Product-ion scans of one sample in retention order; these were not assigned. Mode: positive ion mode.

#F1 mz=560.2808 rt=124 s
mz,intensity
217.1178,100
203.1036,39
231.0981,35
218.1226,7
232.0980,7
70.0636,6
159.0756,6
330.2021,5
245.1112,4
185.0963,4
199.1087,4
86.0935,4
201.1189,4
140.0728,3

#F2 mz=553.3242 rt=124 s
mz,intensity
244.1300,100
211.1438,24
147.0756,15
212.1088,11
245.1292,9
183.1482,6
310.2112,6
70.0618,5
343.1951,5
246.1458,4
282.2092,3
229.1514,3
327.1638,3
326.1874,3

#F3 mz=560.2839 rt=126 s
mz,intensity
217.1182,100
231.0981,56
203.1036,36
232.1005,8
218.1205,6
86.0941,6
330.2018,6
245.1144,5
204.1064,4
199.1044,4
211.1449,4
344.1861,4
185.0928,3
140.0697,3

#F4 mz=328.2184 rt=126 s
mz,intensity
229.1562,100
86.0923,11
230.1585,11
70.0617,10
213.1196,9
215.1413,9
183.1524,5
116.0734,4
276.1696,4
197.1283,4
185.1615,4
126.0560,3
139.1315,3
226.1199,3

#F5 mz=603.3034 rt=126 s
mz,intensity
244.1315,100
197.1260,32
136.0731,28
261.1265,27
245.1315,24
227.1065,23
233.1310,22
169.1365,21
326.1680,18
70.0635,15
217.1264,14
407.1923,14
360.1962,13
147.0731,13

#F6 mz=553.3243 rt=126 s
mz,intensity
244.1299,100
212.1062,22
183.1514,17
211.1454,14
147.0746,11
245.1281,10
327.1643,10
184.1100,8
230.1160,7
197.1291,6
310.2075,6
70.0618,4
227.1030,4
130.0464,4

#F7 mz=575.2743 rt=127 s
mz,intensity
428.2174,100
331.1618,93
217.1317,44
245.1356,30
246.1321,16
218.0774,14
429.2087,14
251.1239,13
141.0553,13
305.1554,13
323.1810,13
171.0753,12
230.1164,12
234.1158,12

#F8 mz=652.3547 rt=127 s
mz,intensity
314.1713,100
217.1183,37
634.3716,31
339.1981,27
315.1819,26
218.1213,19
244.1279,17
207.0993,16
259.0923,16
321.1927,16
181.1030,14
322.1789,13
277.1887,12
114.0474,12

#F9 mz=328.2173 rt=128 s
mz,intensity
229.1561,100
215.1393,74
70.0612,55
116.0689,29
216.1404,28
183.1452,22
72.0821,20
230.1646,19
86.0950,18
84.0755,13
226.1195,12
110.0730,12
185.1641,11
158.0891,10

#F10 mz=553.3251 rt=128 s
mz,intensity
244.1301,100
211.1443,19
245.1303,12
147.0754,11
183.1481,9
212.1463,5
197.1296,4
310.2136,4
169.1332,3
86.0928,3
227.1008,2

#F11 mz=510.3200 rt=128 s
mz,intensity
213.1237,100
199.1442,22
171.1481,19
214.1224,12
217.1170,4
72.0800,4
70.0633,3
346.1578,3
197.1281,3
169.1344,3
284.1346,3
200.1411,3
363.1781,2
474.2160,2

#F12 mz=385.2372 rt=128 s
mz,intensity
215.1386,100
155.0817,46
272.1597,35
127.0843,33
70.0617,14
216.1413,7
209.1311,7
156.0760,7
214.1361,6
183.1463,6
273.1630,6
226.1623,6
171.1178,5
236.1167,5

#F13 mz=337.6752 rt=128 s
mz,intensity
244.1264,100
143.1187,71
233.1291,56
147.0754,53
130.0504,30
234.1272,27
245.1323,25
70.0617,20
136.0759,19
227.1055,17
171.1119,12
261.1236,11
261.2097,10
304.2202,9

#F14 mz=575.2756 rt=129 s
mz,intensity
428.2130,100
331.1606,52
245.1276,50
217.1305,50
226.1225,28
213.1229,25
120.0785,18
246.1308,16
447.2540,15
429.2132,13
323.1695,12
244.1265,11
234.1103,10
218.1360,10

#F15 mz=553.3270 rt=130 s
mz,intensity
244.1301,100
211.1441,22
147.0762,11
183.1485,8
245.1307,7
310.2130,4
227.1033,3
169.1320,2
212.1460,2
553.3345,2

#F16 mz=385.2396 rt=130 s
mz,intensity
215.1394,100
155.0797,29
272.1616,21
127.0863,15
70.0630,9
86.0943,8
169.1324,8
216.1434,6
171.1124,3
226.1545,3
254.1499,2
157.0809,2
255.1318,2

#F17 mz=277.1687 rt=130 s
mz,intensity
211.1448,100
183.1481,85
169.1336,53
70.0635,43
147.0775,32
244.1284,31
84.0395,23
130.0494,23
86.0954,22
227.0990,20
137.0695,17
212.1412,14
167.1510,11
198.1300,9

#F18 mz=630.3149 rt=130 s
mz,intensity
244.1300,100
147.0763,13
245.1362,11
215.1386,11
630.3219,11
227.1017,11
240.1344,9
129.1021,8
415.2115,6
391.1951,6
387.2079,6
369.1788,6
284.1353,5
272.1595,4

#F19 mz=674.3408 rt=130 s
mz,intensity
244.1288,100
245.1302,14
211.1386,13
553.3309,11
233.1291,10
86.0921,10
504.2398,8
147.0780,7
229.1198,7
183.1491,7
247.1320,7
261.1253,6
310.2120,6
166.0654,5

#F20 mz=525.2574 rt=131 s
mz,intensity
244.1278,100
227.1010,18
147.0735,17
314.1536,10
316.1871,10
110.0768,10
247.1135,10
285.1507,10
100.0663,9
383.2310,9
239.1259,9
70.0617,8
185.1655,8
476.1393,8

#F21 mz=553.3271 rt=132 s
mz,intensity
244.1293,100
211.1439,29
245.1210,20
147.0757,15
183.1491,11
227.1022,5
197.1274,4
136.0748,4
169.1320,4
553.3334,3
230.1238,3
283.1461,3
70.0634,2
130.0499,2

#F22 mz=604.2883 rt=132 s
mz,intensity
326.1736,100
261.1234,67
227.1021,53
233.1293,51
197.1294,46
489.2351,45
169.1343,44
136.0753,37
360.1931,36
441.2356,27
327.1781,18
490.2407,11
116.0704,11
461.2406,10

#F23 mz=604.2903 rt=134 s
mz,intensity
326.1719,100
261.1244,95
227.1032,69
233.1279,63
489.2332,60
169.1327,58
136.0746,52
197.1282,50
360.1897,36
441.2337,27
116.0708,20
229.1208,17
342.1796,14
201.1216,12

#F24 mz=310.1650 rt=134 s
mz,intensity
244.1659,100
147.1127,60
120.0792,52
217.1313,41
226.1545,29
70.0625,27
245.1320,21
129.1059,18
104.0521,17
246.1587,16
261.0965,14
227.1396,14
177.1021,12
266.0846,12

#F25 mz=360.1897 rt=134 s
mz,intensity
229.1540,100
230.1556,19
70.0632,13
183.1472,7
104.0516,7
86.0961,5
201.1046,5
120.0797,5
263.1380,4
181.1028,4
205.1041,4
305.1104,3
143.0760,3
323.0473,3

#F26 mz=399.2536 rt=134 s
mz,intensity
229.1553,100
230.1600,30
143.1156,29
183.1473,18
84.0346,16
304.0981,13
227.0886,11
87.1005,11
116.0710,11
113.0759,11
169.0582,11
244.1645,10
217.0867,10
266.1158,10

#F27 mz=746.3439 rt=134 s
mz,intensity
244.1652,100
217.1345,88
682.3571,56
226.1542,26
683.3561,23
129.1039,22
147.1165,19
475.1966,18
356.1321,15
488.2888,15
259.0731,14
209.0901,13
383.1936,12
411.1975,11

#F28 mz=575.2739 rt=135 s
mz,intensity
217.1298,100
428.2107,90
331.1626,85
245.1277,65
226.1194,47
120.0788,24
429.2216,19
332.1669,17
175.0900,16
195.1127,15
323.1662,15
314.1316,15
127.0902,14
218.1269,13

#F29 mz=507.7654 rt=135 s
mz,intensity
217.1165,100
314.1730,89
363.1767,79
266.1248,73
474.2158,65
213.1233,63
237.1171,41
346.1561,36
249.0974,31
345.1722,31
312.1891,25
491.2317,24
328.1691,22
191.0775,21

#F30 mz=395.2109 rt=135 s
mz,intensity
266.1189,100
110.0712,60
155.0923,60
217.1192,51
249.0981,35
229.1489,26
70.0628,24
183.1540,20
363.1868,17
156.0969,15
213.1229,15
267.1253,14
122.9973,12
195.0875,12

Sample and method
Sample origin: Pseudomonas aeruginosa
Acquired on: microTOF LC
Study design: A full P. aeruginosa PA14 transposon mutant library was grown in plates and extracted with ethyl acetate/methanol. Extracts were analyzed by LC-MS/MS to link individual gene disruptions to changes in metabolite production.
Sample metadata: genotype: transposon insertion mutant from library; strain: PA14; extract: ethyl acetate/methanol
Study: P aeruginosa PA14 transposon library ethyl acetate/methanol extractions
